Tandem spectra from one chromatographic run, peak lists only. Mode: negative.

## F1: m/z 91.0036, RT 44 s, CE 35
#;m/z (Th);intensity
1;78.8751;89
2;79.9745;88
3;87.6462;100

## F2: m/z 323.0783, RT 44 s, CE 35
#;m/z (Th);intensity
1;78.9584;100
2;85.0096;5
3;88.0397;14
4;102.0552;5
5;113.0234;3
6;116.0165;3
7;116.9277;6
8;118.0501;4
9;120.0114;4
10;128.0344;3
11;129.0200;12
12;130.0164;45
13;131.0128;28
14;132.0294;35
15;140.0109;85
16;145.0608;3
17;146.0448;9
18;147.0479;2
19;154.0113;4
20;168.0268;3
21;173.0269;12
22;174.0233;23
23;175.0196;6
24;187.0407;3
25;191.0372;3
26;192.0336;2
27;205.0514;8
28;217.0339;11
29;218.0300;12
30;231.0478;10
31;243.0296;5
32;261.0400;10
33;261.0562;3
34;262.0366;3
35;287.0363;8
36;323.0771;5

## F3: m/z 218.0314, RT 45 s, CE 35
#;m/z (Th);intensity
1;86.0096;3
2;87.0060;4
3;131.0127;1
4;170.0235;2
5;172.0307;1
6;200.0195;2
7;200.0340;3
8;218.0300;100

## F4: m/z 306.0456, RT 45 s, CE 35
#;m/z (Th);intensity
1;115.0201;4
2;124.0066;3
3;126.0025;5
4;130.0165;21
5;131.0128;24
6;174.0233;91
7;175.0196;70
8;175.0398;3
9;218.0301;6
10;219.0263;2
11;244.0264;14
12;245.0225;3
13;262.0369;14
14;263.0327;2
15;288.0331;100
16;306.0437;19

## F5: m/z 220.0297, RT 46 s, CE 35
#;m/z (Th);intensity
1;174.0232;100
2;202.0175;3

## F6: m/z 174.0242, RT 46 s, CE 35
#;m/z (Th);intensity
1;114.0188;3
2;131.0818;100

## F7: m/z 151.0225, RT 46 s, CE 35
#;m/z (Th);intensity
1;105.0166;100

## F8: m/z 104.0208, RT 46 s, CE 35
#;m/z (Th);intensity
1;74.0242;100

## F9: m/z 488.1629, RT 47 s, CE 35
#;m/z (Th);intensity
1;102.0555;14
2;128.0346;20
3;146.0451;100

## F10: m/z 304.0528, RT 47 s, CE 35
#;m/z (Th);intensity
1;78.9585;3
2;79.9567;7
3;88.0398;2
4;124.0066;100
5;128.0346;4
6;130.0165;5
7;173.0268;11
8;174.0232;8
9;230.0493;8
10;258.0441;6
11;260.0433;2
12;286.0399;12
13;304.0500;3

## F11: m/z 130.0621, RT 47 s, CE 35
#;m/z (Th);intensity
1;88.0398;100

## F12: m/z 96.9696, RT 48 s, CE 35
#;m/z (Th);intensity
1;78.9584;100
2;96.9690;11

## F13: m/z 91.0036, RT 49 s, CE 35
#;m/z (Th);intensity
1;54.7138;97
2;57.5413;93
3;59.0137;92
4;59.0574;99
5;63.3167;99
6;66.2034;97
7;67.7180;100
8;72.3110;90
9;82.0566;91

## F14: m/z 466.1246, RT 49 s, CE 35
#;m/z (Th);intensity
1;79.9567;2
2;124.0066;100

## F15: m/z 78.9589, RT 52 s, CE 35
#;m/z (Th);intensity
1;62.9634;1
2;78.9584;100

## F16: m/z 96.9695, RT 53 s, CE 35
#;m/z (Th);intensity
1;78.9584;100
2;96.9691;11

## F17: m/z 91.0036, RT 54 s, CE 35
#;m/z (Th);intensity
1;64.5194;75
2;68.2689;100
3;77.7331;80
4;79.9671;74
5;82.8798;94
6;84.6600;77

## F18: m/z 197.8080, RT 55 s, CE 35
#;m/z (Th);intensity
1;160.8414;39
2;162.8382;100
3;197.8070;51

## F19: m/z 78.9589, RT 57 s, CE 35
#;m/z (Th);intensity
1;62.9635;1
2;78.9584;100

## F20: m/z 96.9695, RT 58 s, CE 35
#;m/z (Th);intensity
1;78.9584;100
2;96.9691;11

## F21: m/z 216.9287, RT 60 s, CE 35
#;m/z (Th);intensity
1;78.9585;76
2;96.9690;100
3;101.0042;2
4;113.0043;3
5;198.9168;11

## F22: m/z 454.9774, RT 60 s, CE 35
#;m/z (Th);intensity
1;78.9585;10
2;96.9690;40
3;138.9793;2
4;199.0004;2
5;259.0214;100
6;356.9978;6

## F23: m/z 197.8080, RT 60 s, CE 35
#;m/z (Th);intensity
1;160.8414;38
2;162.8382;100
3;197.8070;50

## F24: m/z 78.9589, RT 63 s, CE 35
#;m/z (Th);intensity
1;62.9635;1
2;78.9584;100

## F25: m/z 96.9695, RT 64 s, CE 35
#;m/z (Th);intensity
1;78.9584;100
2;96.9691;11

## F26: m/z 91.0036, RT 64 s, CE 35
#;m/z (Th);intensity
1;51.2026;88
2;57.1387;87
3;83.1509;90
4;88.3091;100
5;89.0256;100

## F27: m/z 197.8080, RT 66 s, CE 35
#;m/z (Th);intensity
1;160.8413;38
2;162.8381;100
3;197.8069;51

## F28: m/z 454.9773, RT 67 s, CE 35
#;m/z (Th);intensity
1;78.9585;8
2;96.9690;37
3;138.9794;2
4;199.0003;2
5;259.0213;100
6;356.9978;7

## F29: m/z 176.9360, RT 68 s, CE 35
#;m/z (Th);intensity
1;78.9585;100
2;158.9245;17
3;176.9350;14

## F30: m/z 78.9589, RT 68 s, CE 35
#;m/z (Th);intensity
1;62.9636;1
2;78.9584;100

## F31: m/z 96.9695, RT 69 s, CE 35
#;m/z (Th);intensity
1;78.9583;100
2;96.9690;11

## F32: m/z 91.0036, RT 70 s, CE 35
#;m/z (Th);intensity
1;53.2531;83
2;58.3534;88
3;61.8501;76
4;61.9176;90
5;68.2011;81
6;72.2257;100
7;78.6353;95
8;80.6992;84

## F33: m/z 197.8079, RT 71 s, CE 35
#;m/z (Th);intensity
1;160.8414;39
2;162.8382;100
3;197.8070;52

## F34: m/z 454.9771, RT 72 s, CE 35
#;m/z (Th);intensity
1;78.9585;9
2;96.9690;39
3;199.0003;2
4;259.0213;100
5;356.9977;7

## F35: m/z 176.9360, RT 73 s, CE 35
#;m/z (Th);intensity
1;78.9584;100
2;158.9244;16
3;176.9349;15

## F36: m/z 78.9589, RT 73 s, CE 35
#;m/z (Th);intensity
1;62.9636;1
2;78.9584;100

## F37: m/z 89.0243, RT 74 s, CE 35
#;m/z (Th);intensity
1;87.0082;2
2;89.0237;100

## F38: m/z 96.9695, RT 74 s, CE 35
#;m/z (Th);intensity
1;78.9584;100
2;96.9691;10

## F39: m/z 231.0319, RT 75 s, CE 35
#;m/z (Th);intensity
1;78.9585;7
2;96.9690;5
3;115.0033;30
4;115.0197;100
5;133.0134;53
6;159.0098;2
7;231.0305;61

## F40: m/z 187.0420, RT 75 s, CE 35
#;m/z (Th);intensity
1;78.9585;46
2;96.9689;74
3;115.0198;100
4;187.0411;97

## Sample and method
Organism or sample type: Homo sapiens
Acquired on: Thermo Fusion Tribrid Orbitrap
Preparation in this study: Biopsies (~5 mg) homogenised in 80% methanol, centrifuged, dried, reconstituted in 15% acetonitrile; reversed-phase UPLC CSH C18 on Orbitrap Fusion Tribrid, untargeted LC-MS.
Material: colon biopsy
Treatment: none (non-IBD control)
Clinical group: non-IBD control
Sample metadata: factor: Control; sample source: Biopsy
Data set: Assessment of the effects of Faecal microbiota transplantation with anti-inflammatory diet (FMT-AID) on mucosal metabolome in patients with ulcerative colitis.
